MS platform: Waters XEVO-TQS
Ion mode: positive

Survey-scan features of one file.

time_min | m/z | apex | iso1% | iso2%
6.87 | 240.074 | 3.0e7 | - | -
6.87 | 760.555 | 2.8e7 | - | -
6.91 | 734.056 | 3.3e7 | - | -
6.91 | 714.854 | 3.2e7 | - | -
6.93 | 331.555 | 3.2e7 | - | -
6.93 | 714.726 | 3.2e7 | - | -
6.93 | 734.120 | 3.1e7 | - | -
6.99 | 686.627 | 2.8e7 | - | -
7.01 | 750.762 | 3.1e7 | - | -
7.03 | 714.598 | 2.9e7 | - | -
7.06 | 715.110 | 2.8e7 | - | -
7.08 | 694.436 | 3.3e7 | - | -
7.12 | 535.885 | 2.8e7 | - | -
7.14 | 686.819 | 2.8e7 | - | -
7.16 | 686.883 | 2.7e7 | - | -
7.16 | 714.662 | 2.7e7 | - | -
7.24 | 240.010 | 3.0e7 | - | -
7.24 | 715.046 | 2.7e7 | - | -
7.26 | 612.377 | 2.8e7 | - | -
7.27 | 757.355 | 3.3e7 | - | -
7.27 | 750.826 | 2.8e7 | - | -
7.29 | 694.436 | 3.1e7 | - | -
7.29 | 834.290 | 2.9e7 | - | -
7.29 | 459.775 | 2.8e7 | - | -
7.29 | 536.013 | 2.7e7 | - | -
7.33 | 240.266 | 3.3e7 | - | -
7.39 | 760.555 | 2.9e7 | - | -
7.39 | 760.747 | 2.8e7 | - | -
7.45 | 686.819 | 2.9e7 | - | -
7.50 | 734.120 | 2.8e7 | - | -
7.52 | 694.436 | 3.0e7 | - | -
7.52 | 240.394 | 2.9e7 | - | -
7.52 | 686.627 | 2.8e7 | - | -
7.58 | 609.369 | 3.0e7 | - | -
7.58 | 535.949 | 2.5e7 | - | -
7.62 | 686.755 | 2.8e7 | - | -
7.62 | 757.355 | 2.7e7 | - | -
7.64 | 714.854 | 2.6e7 | - | -
7.65 | 760.811 | 2.8e7 | - | -
7.69 | 760.939 | 2.7e7 | - | -
